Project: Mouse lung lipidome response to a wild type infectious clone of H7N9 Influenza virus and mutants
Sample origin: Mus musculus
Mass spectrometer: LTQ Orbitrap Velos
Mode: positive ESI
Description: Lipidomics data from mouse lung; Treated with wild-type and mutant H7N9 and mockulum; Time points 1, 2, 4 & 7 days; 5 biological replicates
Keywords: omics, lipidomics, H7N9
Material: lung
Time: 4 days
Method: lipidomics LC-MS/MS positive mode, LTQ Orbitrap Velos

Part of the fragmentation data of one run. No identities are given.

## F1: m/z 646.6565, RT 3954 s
mzs = [252.2690,264.2691,265.2726,266.2848,278.2847,282.2796,292.3004,296.2952,382.4051,628.6407,646.6520]
intensities = [0.14,1.00,0.05,0.01,0.13,0.22,0.02,0.03,0.03,0.02,0.01]

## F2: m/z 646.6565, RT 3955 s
mzs = [252.2348,264.2198,264.8797,278.2674,282.2369,292.2580,382.3973,616.6874,628.6459,629.4373,646.6486]
intensities = [0.02,0.65,0.04,0.07,0.06,0.01,0.05,0.15,1.00,0.05,0.03]

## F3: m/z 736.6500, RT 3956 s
mzs = [184.0516,185.0236,186.0704,263.2631,409.3925,435.4623,437.4424,438.1295,439.4108,440.0270,463.4293,465.4471,491.4909,547.5414,549.5896,575.5865,603.6216,631.6559,701.7500,719.7006]
intensities = [0.08,0.02,0.01,0.01,0.03,0.01,1.00,0.04,0.22,0.01,0.23,0.03,0.05,0.04,0.02,0.26,0.62,0.02,0.02,0.21]

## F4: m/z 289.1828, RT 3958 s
mzs = [106.1341,107.1311,139.0660,140.1668,149.1021,189.0830,205.1769,219.1643,225.0565,227.0893,228.2146,229.0816,230.0938,231.0808,233.1204,243.0499,247.0682,253.1431,261.3122,271.1982,272.3299,273.0475]
intensities = [0.33,0.11,0.05,0.06,0.05,0.05,0.10,0.11,0.06,0.14,0.20,0.47,0.13,0.08,0.05,0.08,0.07,0.14,0.08,1.00,0.30,0.05]

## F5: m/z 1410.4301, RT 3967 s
mzs = [325.0314,806.7517,808.5498,833.4801,1205.3008,1332.2880,1354.6914,1392.1389,1392.8809]
intensities = [0.72,0.27,0.53,0.61,0.47,1.00,0.37,0.79,0.12]

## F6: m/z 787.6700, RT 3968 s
mzs = [183.9885,365.3254,367.3307,392.3363,393.3606,395.3627,396.3659,420.3095,421.3283,448.4630,449.4655,646.7407,769.1074,769.7218,770.6436]
intensities = [1.00,0.01,0.01,0.11,0.07,0.03,0.03,0.03,0.03,0.02,0.02,0.04,0.02,0.25,0.02]

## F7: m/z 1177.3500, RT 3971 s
mzs = [149.0457,163.0600,207.0012,207.0302,223.0633,224.0635,225.0427,237.0791,238.0798,239.0759,240.0775,303.7988,311.0994,312.0973,313.0938,818.7819,933.0258,946.9213,1021.9122,1025.8480,1152.3134,1156.8279]
intensities = [0.03,0.08,0.02,0.02,0.08,0.03,0.03,1.00,0.34,0.20,0.03,0.02,0.05,0.02,0.02,0.02,0.02,0.02,0.02,0.02,0.02,0.02]

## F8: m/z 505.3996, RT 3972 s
mzs = [221.1734,281.1443,282.1875,283.0435,284.0419,341.1102,343.0677,416.1336,417.1885,418.1402,429.4113,445.3889,446.2119,447.1917,459.5153,460.2697,461.4742,469.4244,487.4391,488.3688,489.2171,497.3206]
intensities = [0.08,0.41,0.25,0.47,0.07,0.06,0.09,0.07,0.20,0.08,0.07,0.12,0.06,0.13,0.09,0.30,0.07,0.10,1.00,0.11,0.12,0.12]

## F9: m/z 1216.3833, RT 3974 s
mzs = [605.5151,663.6013,718.7842,759.8553,795.4912,852.9095,878.7117,940.8744,963.7942,997.9681,1061.8395,1076.1456,1100.0770,1146.3906,1154.1908,1155.0437,1155.6823,1163.4501,1181.3271,1185.2821,1199.2881,1200.1222]
intensities = [0.37,0.29,0.24,0.18,0.22,0.39,0.22,0.29,0.39,0.20,0.28,0.32,0.35,0.57,0.40,0.39,0.26,0.30,0.22,0.30,1.00,0.18]

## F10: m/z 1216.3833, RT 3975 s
mzs = [459.1240,463.2023,599.2543,637.5091,671.6812,691.3044,706.4784,806.0231,816.5978,837.9540,839.8141,877.1869,913.2131,967.1298,1008.0304,1059.7267,1062.9604,1091.9569,1102.5991,1156.5741,1180.3765,1198.2411]
intensities = [0.13,0.11,0.10,0.21,0.30,0.09,0.22,0.35,0.13,0.26,0.44,0.18,0.49,0.19,0.26,0.21,0.17,0.34,0.21,1.00,0.11,0.55]

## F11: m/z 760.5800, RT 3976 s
mzs = [184.0028,184.9910,280.9651,281.9861,283.0315,364.2001,369.2659,392.2591,393.2459,394.2875,397.4529,431.0972,448.3590,496.4000,503.1250,504.2437,505.0948,575.5935,619.6082,741.7539,742.7410,743.6331]
intensities = [1.00,0.03,0.04,0.02,0.03,0.03,0.04,0.12,0.02,0.01,0.01,0.02,0.03,0.01,0.02,0.03,0.05,0.01,0.21,0.03,0.09,0.02]

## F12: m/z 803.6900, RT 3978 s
mzs = [183.9849,184.9738,186.0019,661.7256,662.6854,680.6832,743.7295,744.6958,759.7699,760.6967,784.1586,784.8132,785.7976,786.7435,803.6783]
intensities = [1.00,0.14,0.05,0.03,0.24,0.01,0.02,0.02,0.03,0.05,0.01,0.07,0.22,0.03,0.17]

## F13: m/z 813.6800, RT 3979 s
mzs = [183.9634,628.5527,672.7181,753.6060,754.5598,794.9795,795.7174,796.7566]
intensities = [1.00,0.16,0.01,0.08,0.05,0.02,0.21,0.01]

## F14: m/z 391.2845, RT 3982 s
mzs = [113.1171,123.1533,149.0154,166.9976,233.0721,261.0598,275.2225,279.1358,279.9820,333.3372,345.1952,346.2197,349.3527,355.3178,373.3335,374.3223]
intensities = [0.31,0.02,0.91,0.17,0.01,0.24,0.01,1.00,0.02,0.01,0.01,0.01,0.01,0.01,0.12,0.02]

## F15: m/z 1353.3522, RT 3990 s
mzs = [281.1301,325.0300,341.0862,342.0651,355.0706,356.0386,371.0608,372.1368,416.2980,429.1908,430.1312,445.2076,446.1816,503.1003,504.1794,519.2388,1179.3757,1183.3000,1293.4485,1294.4628,1310.8693,1335.4835]
intensities = [0.30,0.11,0.37,0.21,0.56,0.34,0.12,0.21,0.08,0.39,0.34,1.00,0.50,0.07,0.18,0.08,0.15,0.12,0.08,0.10,0.11,0.08]

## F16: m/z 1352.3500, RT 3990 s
mzs = [280.9713,325.0549,339.2244,341.0494,355.0185,371.1529,429.1390,445.0344,445.7079,503.2178,519.2822,577.0984,593.3663,741.6639,924.9465,1021.1262,1048.2117,1169.7209,1288.9098,1292.2905,1318.2296,1334.3820]
intensities = [0.19,0.30,0.04,0.40,0.77,0.42,1.00,0.66,0.05,0.18,0.32,0.05,0.05,0.04,0.06,0.03,0.04,0.03,0.06,0.04,0.07,0.10]

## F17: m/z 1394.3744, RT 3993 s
mzs = [806.6361,978.7786,1334.2576,1335.3021]
intensities = [0.20,0.43,0.39,1.00]

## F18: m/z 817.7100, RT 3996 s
mzs = [184.0269,185.0239,186.0230,798.7324,799.7417]
intensities = [1.00,0.17,0.05,0.10,0.17]

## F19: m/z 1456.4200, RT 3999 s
mzs = [580.5751,743.5873,778.6870,854.6301,1099.5552,1204.6531,1216.4926,1330.6863,1396.3481,1410.5863,1438.0576]
intensities = [0.17,0.31,0.24,0.38,0.19,0.43,0.59,0.98,1.00,0.40,0.68]

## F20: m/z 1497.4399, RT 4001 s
mzs = [301.3033,599.6714,601.6068,623.8880,735.4962,736.5481,763.6964,778.0115,850.5884,854.2688,873.6035,874.8696,877.6426,878.5172,879.4850,880.5028,895.5875,896.6407,897.5295,898.7140,1218.9509,1239.7101]
intensities = [0.07,0.14,0.17,0.13,0.04,0.07,0.15,0.15,0.09,0.13,0.21,0.07,0.09,0.08,0.42,0.26,0.43,0.36,1.00,0.32,0.05,0.18]

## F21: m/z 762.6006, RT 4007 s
mzs = [184.0008,184.8800,186.0667,465.3810,489.4554,524.4336,549.6263,575.5612,577.5707,607.5378,621.6079,663.5073,717.8239,719.5310,743.9561,744.8716,745.8339]
intensities = [1.00,0.05,0.01,0.01,0.03,0.01,0.03,0.04,0.11,0.02,0.05,0.20,0.01,0.01,0.02,0.03,0.03]

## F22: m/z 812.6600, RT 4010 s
mzs = [183.9597,185.0238,207.9949,341.3419,390.3475,392.1923,421.3482,467.4720,474.4611,605.5675,627.5806,628.3934,629.5846,671.6689,714.6454,725.5067,752.6627,753.6039,754.6757,793.8094,794.7397,795.6760]
intensities = [0.14,0.02,0.03,0.02,0.03,0.05,0.02,0.02,0.04,0.02,1.00,0.02,0.04,0.06,0.03,0.04,0.15,0.35,0.02,0.02,0.07,0.08]

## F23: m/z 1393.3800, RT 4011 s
mzs = [557.5405,694.4288,743.2424,794.0721,812.7651,870.0100,1011.5356,1027.7815,1057.0853,1080.4323,1103.7839,1136.9419,1151.7527,1175.0972,1178.3029,1181.3728,1261.2930,1337.2261,1349.8538,1350.6379,1375.4188,1377.2637]
intensities = [0.39,0.33,0.34,0.22,0.41,0.24,0.45,0.57,0.25,0.35,0.28,1.00,0.19,0.27,0.37,0.20,0.28,0.30,0.33,0.33,0.72,0.37]

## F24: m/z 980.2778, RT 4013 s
mzs = [147.0657,149.0451,167.0556,209.0127,221.0847,225.0433,239.0952,266.9979,281.0516,285.0101,295.1049,299.0622,341.0182,342.9981,344.9770,355.0704,359.0292,400.9848,415.0369,418.9977,429.0895,475.0034]
intensities = [0.04,0.79,0.20,0.05,0.82,0.61,0.43,0.04,0.75,0.39,0.06,1.00,0.56,0.04,0.20,0.94,0.92,0.12,0.45,0.07,0.24,0.05]

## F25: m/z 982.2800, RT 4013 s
mzs = [149.0450,167.0555,221.0841,225.0429,239.0945,281.0517,282.0518,283.0490,285.0097,299.0619,300.0623,341.0179,342.0188,343.0155,355.0697,356.0704,357.0681,359.0284,360.0284,361.0267,415.0386,416.0390]
intensities = [1.00,0.25,0.96,0.75,0.44,0.64,0.22,0.21,0.33,0.89,0.28,0.43,0.20,0.19,0.67,0.26,0.36,0.87,0.29,0.38,0.27,0.19]

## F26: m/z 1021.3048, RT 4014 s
mzs = [459.5153,580.8556,613.6451,693.7740,840.7361,858.5566,877.1266,904.0388,922.0438,924.1274,926.0717,942.5093,960.4105,964.9623,984.2135,1005.3829]
intensities = [0.53,0.16,0.36,0.67,0.14,0.67,0.16,0.28,0.59,1.00,0.39,0.37,0.39,0.32,0.24,0.40]

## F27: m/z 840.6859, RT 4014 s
mzs = [197.0150,231.1488,237.0903,245.1499,339.2885,543.5063,545.5708,597.5687,599.6239,601.6039,645.5814,655.6120,656.7048,713.7031,763.6136,777.6703,779.6827,780.6995,781.6957,793.7156,795.6429,823.8369]
intensities = [0.24,0.02,0.03,0.02,0.02,0.02,0.03,0.02,0.03,0.04,0.02,0.17,0.03,0.02,0.03,0.04,0.09,1.00,0.38,0.02,0.23,0.10]

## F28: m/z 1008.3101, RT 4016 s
mzs = [281.0223,337.3715,429.2332,475.2221,503.1971,577.1370,599.7847,643.3337,680.5916,825.7517,854.7911,869.7902,878.4683,907.8845,936.2312,963.3336,966.8136,972.1572,973.1057,990.1556,990.9127,991.6395]
intensities = [0.24,0.19,0.49,0.25,0.71,0.20,0.25,0.30,0.24,0.21,0.29,0.23,0.23,0.34,0.22,0.38,0.29,0.28,0.27,0.53,1.00,0.33]

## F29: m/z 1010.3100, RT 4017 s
mzs = [283.0516,307.3391,337.2835,431.2083,503.3152,505.1036,578.1910,589.1486,602.4124,799.0439,906.1597,912.8953,916.5875,922.0566,938.1161,946.0645,950.6481,952.9683,978.7458,992.2277,993.0449,1002.4453]
intensities = [0.30,0.36,0.64,0.47,0.26,0.47,0.28,0.34,0.26,0.31,0.34,0.54,0.26,0.34,0.32,0.53,0.72,0.51,0.47,1.00,0.92,0.63]

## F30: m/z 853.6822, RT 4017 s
mzs = [184.0770,185.0991,524.6806,566.6642,580.6394,594.5809,597.5081,615.2785,668.6913,670.7174,711.6725,712.7887,794.7697,795.7433,810.0619,810.7975,819.3191,820.8545,821.7064,835.1643,835.9119,836.8287]
intensities = [0.09,0.02,0.01,0.02,0.02,0.01,0.04,0.02,0.02,0.05,0.04,1.00,0.65,0.04,0.03,0.19,0.02,0.02,0.04,0.06,0.10,0.05]

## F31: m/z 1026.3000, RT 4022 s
mzs = [345.0324,408.2491,443.2542,590.4478,603.9181,741.4613,754.5242,756.7059,838.9851,878.6549,897.8810,905.5536,916.6656,937.8621,965.5388,966.8599,984.9532,990.9893,994.6655,997.9642,1008.0006,1009.1178]
intensities = [0.23,0.24,0.30,0.14,0.11,0.18,0.17,0.21,0.30,0.22,0.28,0.28,0.20,0.19,0.64,0.11,0.12,0.20,0.11,0.19,1.00,0.27]

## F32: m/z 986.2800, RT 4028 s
mzs = [149.0449,151.0416,221.0848,222.0853,223.0805,225.0424,227.0394,239.0956,281.0509,283.0495,299.0619,300.0611,301.0586,302.0603,343.0163,356.0727,357.0680,359.0312,360.0282,361.0264,362.0263,363.0257]
intensities = [1.00,0.46,0.56,0.28,0.39,0.45,0.31,0.30,0.34,0.49,0.41,0.32,0.63,0.27,0.48,0.29,0.57,0.31,0.34,0.74,0.29,0.28]

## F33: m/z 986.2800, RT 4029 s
mzs = [280.9889,282.0391,282.9786,284.0419,284.9825,342.9935,345.0945,357.0399,358.1037,359.0143,429.1913,430.0900,431.1080,432.1462,433.1070,434.0732,504.1361,505.1311,506.1325,507.1432,508.0959,969.2655]
intensities = [0.48,0.43,0.76,0.31,0.26,0.42,0.24,0.49,0.37,0.30,0.31,0.44,1.00,0.78,0.77,0.26,0.26,0.63,0.58,0.90,0.35,0.41]

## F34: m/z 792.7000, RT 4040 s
mzs = [491.4420,492.4639,493.4500,494.4693,495.4510,519.4861,520.4691,521.4855,546.5064,547.5814,548.5847,549.5198,574.5469,575.5512,577.5898,601.5432,602.5721,603.5620,651.5931,757.7407,774.7375,775.7207]
intensities = [0.15,0.44,0.52,0.51,0.46,0.10,0.22,0.21,0.11,0.16,0.11,0.13,0.20,0.29,0.08,0.10,0.44,0.73,0.27,0.15,0.20,1.00]

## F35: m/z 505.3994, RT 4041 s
mzs = [221.1056,223.1319,281.0417,282.1796,283.0254,343.1992,403.4424,407.4284,414.8896,417.1079,418.3383,431.3741,445.4203,447.1063,449.4544,460.3864,469.4697,487.5175,488.4574,489.2310,496.7043,497.5026]
intensities = [0.09,0.09,0.49,0.20,1.00,0.12,0.07,0.09,0.09,0.47,0.07,0.09,0.17,0.26,0.07,0.20,0.11,0.96,0.22,0.12,0.07,0.07]

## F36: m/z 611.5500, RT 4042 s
mzs = [149.0447,167.0556,221.0845,222.0847,239.0946,240.0962,266.9987,281.0513,282.0509,283.2632,284.2683,285.0100,285.2201,286.0097,299.0618,300.0626,355.0700,356.0701,357.0683,401.9869,416.0362,419.9984]
intensities = [0.23,0.07,0.32,0.16,0.17,0.09,0.05,0.18,0.11,0.05,0.07,0.34,0.14,0.21,0.21,0.17,0.72,1.00,0.19,0.11,0.09,0.07]

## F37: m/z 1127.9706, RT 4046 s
mzs = [340.8406,355.0981,503.2875,770.8380,837.8429,843.5509,865.9784,883.9259,895.9375,923.9183,1024.9849,1028.8379,1040.1161,1054.0609,1068.0593,1070.1876,1082.3469,1083.2253,1092.1041,1109.3187,1110.1582,1111.0457]
intensities = [0.10,0.22,0.10,0.11,0.37,0.10,0.09,0.14,0.12,0.18,0.17,0.17,0.14,0.10,0.36,0.13,0.14,0.15,0.21,0.22,1.00,0.38]

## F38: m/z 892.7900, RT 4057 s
mzs = [337.2534,545.5902,547.6206,551.6263,571.5412,573.5173,575.5548,577.5947,578.5789,591.5480,592.6205,593.5807,595.5377,597.5605,599.5646,605.6495,618.6040,619.6002,621.5117,623.5815,857.7953,875.7660]
intensities = [0.03,0.02,0.02,0.03,0.15,0.32,0.02,0.37,0.03,0.09,0.03,0.36,0.19,0.29,0.12,0.03,0.03,1.00,0.10,0.04,0.10,0.97]

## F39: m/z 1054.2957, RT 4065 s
mzs = [149.0450,167.0556,221.0845,222.0845,225.0430,226.0431,239.0948,281.0513,282.0515,285.0099,299.0622,300.0623,341.0185,342.0179,344.9763,355.0701,356.0710,359.0291,360.0297,415.0370,416.0378,429.0883]
intensities = [0.77,0.15,0.95,0.21,0.62,0.13,0.40,0.57,0.19,0.43,0.84,0.28,0.35,0.18,0.17,1.00,0.53,0.61,0.23,0.24,0.16,0.11]

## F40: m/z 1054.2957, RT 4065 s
mzs = [147.0656,149.0450,167.0556,207.0318,221.0845,225.0431,239.0949,266.9988,281.0515,285.0099,295.1033,299.0621,326.9678,341.0183,344.9768,355.0702,359.0290,400.9856,415.0372,418.9967,429.0894,475.0045]
intensities = [0.04,0.62,0.14,0.04,0.70,0.47,0.35,0.05,0.54,0.37,0.04,0.74,0.04,0.35,0.17,1.00,0.59,0.14,0.29,0.08,0.11,0.04]

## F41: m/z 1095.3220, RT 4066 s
mzs = [232.0237,397.2582,444.2700,687.8293,764.3195,811.5729,915.7777,923.0750,937.1246,944.9237,963.7976,980.0503,1008.3687,1024.0503,1036.2166,1036.9458,1060.0872,1060.9821,1061.7812,1065.1803,1078.1404,1078.9558]
intensities = [0.21,0.40,0.18,0.23,0.24,0.53,0.27,0.21,0.25,0.29,0.29,0.23,0.26,0.23,0.47,0.18,0.26,0.23,0.23,0.25,1.00,0.84]

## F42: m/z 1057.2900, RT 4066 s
mzs = [149.0448,221.0841,222.0842,225.0428,239.0951,281.0512,282.0510,283.0485,285.0096,299.0617,300.0619,301.0595,341.0182,342.0184,355.0698,356.0705,357.0679,358.0688,359.0286,360.0293,361.0260,415.0364]
intensities = [1.00,0.96,0.29,0.59,0.46,0.61,0.27,0.21,0.34,0.80,0.32,0.26,0.29,0.20,0.74,0.59,0.42,0.24,0.54,0.36,0.29,0.24]

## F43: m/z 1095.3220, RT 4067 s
mzs = [295.0493,435.3197,633.7506,649.4182,656.4286,802.7960,827.8441,874.5475,891.9390,947.9097,963.9395,976.6744,992.6810,1008.0677,1033.1907,1033.9952,1035.0529,1036.3684,1052.3339,1060.1293,1077.1808,1078.1539]
intensities = [0.10,0.16,0.16,0.11,0.10,0.14,0.10,0.10,0.13,0.20,0.23,0.09,0.13,0.10,0.08,0.14,0.21,0.10,0.12,0.12,1.00,0.60]

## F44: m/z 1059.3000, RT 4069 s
mzs = [149.0450,150.0441,151.0418,167.0554,221.0846,222.0849,223.0815,225.0433,227.0392,239.0955,281.0517,282.0518,283.0490,285.0098,286.0101,287.0071,299.0620,300.0625,301.0591,357.0674,359.0296,361.0276]
intensities = [1.00,0.20,0.22,0.25,0.59,0.29,0.23,0.52,0.24,0.31,0.34,0.26,0.28,0.37,0.21,0.29,0.41,0.32,0.41,0.28,0.22,0.27]

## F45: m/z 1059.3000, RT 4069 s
mzs = [267.0467,268.9838,281.0961,282.0336,283.0347,284.0603,343.0488,355.0945,356.1026,357.1026,358.0838,359.0807,429.1233,430.1436,431.1357,432.1508,433.1411,504.1658,505.1556,506.1641,507.1440,1042.3441]
intensities = [0.17,0.15,0.41,0.37,0.43,0.17,0.24,0.71,0.71,1.00,0.60,0.27,0.25,0.30,0.46,0.36,0.21,0.25,0.41,0.35,0.22,0.22]

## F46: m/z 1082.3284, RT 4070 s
mzs = [266.9514,340.9855,429.1911,506.4182,612.6190,650.7373,725.8149,838.9550,896.1215,919.1139,964.4071,993.2889,998.6731,1023.0232,1024.0167,1025.0237,1036.1747,1038.3208,1039.8270,1047.0172,1065.2384,1066.1782]
intensities = [0.15,0.21,0.15,0.88,0.26,0.31,0.15,0.17,0.13,0.13,0.14,0.17,0.18,0.36,0.33,0.23,0.18,0.17,0.16,0.23,1.00,0.47]

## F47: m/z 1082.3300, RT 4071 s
mzs = [281.0143,355.0741,415.1992,429.2022,503.1130,506.4437,828.8821,846.4214,872.8024,898.0756,908.1072,951.9397,952.9116,979.9720,996.5806,1022.2213,1024.3514,1046.0011,1052.3185,1064.1423,1065.0565,1067.3999]
intensities = [0.25,0.37,0.21,0.51,0.72,0.22,0.19,0.23,0.28,0.51,0.24,0.20,0.23,0.23,0.19,1.00,0.32,0.42,0.21,0.77,0.61,0.31]

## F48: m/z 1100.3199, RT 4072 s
mzs = [281.0806,283.1027,470.5187,518.6700,546.2252,651.5542,773.7413,812.7205,830.7173,834.8396,839.0652,855.3771,898.9459,945.1278,977.1332,996.1493,1040.3763,1041.1434,1051.5696,1055.3704,1065.1168,1081.9962]
intensities = [0.23,0.18,0.40,0.31,0.22,0.41,0.57,0.55,0.30,0.57,0.73,0.28,0.34,0.19,0.46,0.25,0.31,0.25,0.45,0.68,0.41,1.00]

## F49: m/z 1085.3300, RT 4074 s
mzs = [281.2135,341.1423,348.1738,355.1049,357.1888,508.6563,716.2852,837.9281,839.1035,882.6936,940.9183,942.7485,956.1095,966.9497,968.9932,1011.1268,1020.4557,1025.3743,1038.4232,1040.3322,1067.3909,1068.3525]
intensities = [0.29,0.43,0.61,0.43,0.42,0.54,0.49,0.49,0.55,0.33,0.44,0.39,0.27,0.33,0.31,0.42,0.57,1.00,0.30,0.84,0.44,0.38]

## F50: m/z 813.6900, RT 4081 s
mzs = [184.0222,185.0837,627.8153,628.6177,629.6934,753.6584,754.6124,795.1284,795.7776,796.6663]
intensities = [1.00,0.01,0.02,0.17,0.01,0.07,0.04,0.02,0.23,0.01]

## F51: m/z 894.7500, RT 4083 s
mzs = [337.2726,547.5580,548.5344,549.5421,572.5333,573.5391,574.5968,595.5850,596.6011,597.5551,598.5244,599.5795,601.6069,620.5981,621.5930,622.5667,623.5612,649.5808,859.8308,877.1011,877.7960,878.5605]
intensities = [0.01,0.05,0.12,0.09,0.02,0.02,0.02,0.04,0.01,0.43,0.01,0.25,0.03,0.02,0.02,0.01,0.02,0.02,0.07,0.06,1.00,0.03]

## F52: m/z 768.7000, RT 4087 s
mzs = [467.5059,468.5048,469.4909,493.5512,494.5317,495.5200,496.5452,497.5493,521.5373,522.5488,523.5469,524.5394,525.5626,549.6030,550.5991,551.5781,577.6462,578.6067,579.5951,627.6339,750.9570,751.7729]
intensities = [0.15,0.38,0.31,0.22,0.65,0.84,0.40,0.42,0.23,0.84,1.00,0.12,0.10,0.09,0.33,0.50,0.07,0.33,0.54,0.26,0.08,0.31]

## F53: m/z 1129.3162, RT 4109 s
mzs = [149.0448,167.0555,221.0841,222.0856,225.0428,226.0432,239.0945,281.0511,282.0524,285.0098,299.0615,300.0623,301.0591,341.0173,355.0695,356.0704,357.0671,359.0284,360.0294,361.0244,415.0330,429.0862]
intensities = [0.89,0.20,1.00,0.20,0.90,0.16,0.62,0.62,0.16,0.47,0.84,0.31,0.19,0.46,0.94,0.41,0.22,0.87,0.28,0.23,0.16,0.17]

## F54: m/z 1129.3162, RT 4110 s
mzs = [149.0449,167.0555,221.0843,222.0848,225.0429,239.0950,281.0513,282.0518,285.0098,286.0096,299.0619,300.0622,341.0179,342.0190,344.9773,355.0698,356.0708,359.0287,360.0289,400.9849,415.0373,429.0885]
intensities = [0.86,0.23,0.91,0.19,0.69,0.49,0.61,0.14,0.46,0.15,0.66,0.20,0.46,0.19,0.15,1.00,0.44,0.81,0.30,0.13,0.21,0.18]

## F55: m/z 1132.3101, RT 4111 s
mzs = [149.0450,221.0845,222.0847,223.0808,225.0431,239.0950,281.0513,282.0524,283.0479,285.0099,299.0616,300.0627,301.0591,341.0182,342.0190,343.0162,355.0700,356.0709,357.0680,359.0292,360.0296,361.0267]
intensities = [0.86,1.00,0.33,0.33,0.70,0.45,0.51,0.23,0.25,0.42,0.63,0.31,0.38,0.35,0.22,0.29,0.72,0.38,0.61,0.53,0.36,0.48]

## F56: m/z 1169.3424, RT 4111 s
mzs = [329.1880,544.2842,561.6961,592.6241,684.4220,721.0195,738.8331,815.4773,901.0006,984.0590,1029.2135,1036.2106,1047.7816,1050.4255,1061.1489,1069.3058,1090.4585,1113.6527,1118.0425,1124.8118,1152.1250,1153.0919]
intensities = [0.19,0.37,0.46,0.38,0.30,0.38,0.21,0.28,0.42,0.32,0.23,0.40,0.24,0.24,0.27,0.20,0.29,0.22,0.21,0.51,1.00,0.97]

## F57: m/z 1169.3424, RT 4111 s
mzs = [399.4185,491.5050,663.7394,786.8500,797.7245,841.8611,849.2432,854.5247,855.7183,866.2898,925.9646,1021.3224,1063.0251,1069.1268,1109.0688,1109.9225,1113.1112,1124.2368,1132.9924,1133.9492,1151.2648,1152.2181]
intensities = [0.11,0.11,0.14,0.13,0.11,0.21,0.20,0.11,0.18,0.12,0.13,0.19,0.11,0.16,0.27,0.23,0.12,0.12,0.13,0.30,1.00,0.52]

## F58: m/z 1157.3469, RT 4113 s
mzs = [281.0715,355.0653,406.3479,431.1222,473.1754,569.4698,604.6630,753.9519,761.0719,821.3540,849.6549,866.0757,1026.5750,1048.2329,1076.9867,1096.6718,1098.1407,1112.2980,1123.2435,1140.3009,1141.1525,1142.0731]
intensities = [0.47,0.38,0.28,0.45,0.50,0.26,0.31,0.28,0.30,0.30,0.31,0.26,0.29,0.27,0.40,0.37,0.41,0.41,0.36,1.00,0.63,0.38]

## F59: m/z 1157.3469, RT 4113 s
mzs = [293.0290,429.1389,502.4012,520.5799,522.5804,544.7976,564.7023,579.6678,788.6887,887.7860,926.1497,937.2151,944.6985,983.2184,988.0402,1004.3403,1040.1780,1059.5791,1097.1720,1122.1956,1138.9801,1140.2322]
intensities = [0.21,1.00,0.21,0.18,0.27,0.35,0.33,0.30,0.29,0.25,0.22,0.22,0.18,0.25,0.25,0.29,0.23,0.28,0.28,0.72,0.99,0.61]

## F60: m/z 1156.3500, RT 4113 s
mzs = [355.2011,429.3038,650.5017,840.7485,856.9420,925.8678,952.0718,993.9907,1036.0553,1068.0295,1078.1295,1081.3676,1095.9043,1096.8927,1098.1100,1099.9884,1102.2526,1107.9208,1111.3628,1121.1515,1138.2236,1139.2092]
intensities = [0.54,0.63,0.33,0.33,0.34,0.47,0.43,0.34,0.47,0.76,0.40,0.35,0.59,0.51,0.75,0.34,0.56,0.65,0.77,0.67,1.00,0.61]

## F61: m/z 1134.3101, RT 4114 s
mzs = [149.0450,221.0846,222.0851,223.0811,225.0431,226.0431,227.0391,239.0952,281.0519,283.0491,285.0097,299.0624,300.0628,301.0593,343.0161,355.0708,356.0708,357.0683,358.0687,359.0321,360.0300,361.0265]
intensities = [1.00,0.87,0.36,0.51,0.68,0.30,0.35,0.40,0.36,0.42,0.31,0.52,0.39,0.54,0.42,0.48,0.45,0.78,0.39,0.40,0.30,0.62]

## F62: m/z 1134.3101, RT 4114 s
mzs = [281.0201,282.0227,283.0342,341.0378,342.0153,343.0082,343.9911,355.1016,356.0684,357.0748,358.0734,359.0691,429.1275,430.1060,431.1103,432.1018,433.0927,434.1123,505.1392,506.1604,507.1776,1117.4004]
intensities = [0.24,0.21,0.27,0.22,0.22,0.32,0.17,0.45,0.49,0.83,0.41,0.33,0.36,0.50,1.00,0.60,0.55,0.18,0.24,0.21,0.17,0.19]

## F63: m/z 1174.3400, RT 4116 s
mzs = [281.1798,300.1946,431.1238,485.2830,574.4658,669.3808,699.2188,712.8843,790.5851,813.9780,823.7981,866.7653,879.7948,902.5912,949.0708,1044.0588,1086.3380,1093.1998,1113.1976,1139.3141,1157.2954,1167.1824]
intensities = [0.49,0.21,0.57,0.23,0.58,0.28,0.33,0.27,0.34,0.18,0.47,0.44,0.30,0.34,0.43,0.31,0.50,0.50,0.42,1.00,0.54,0.19]
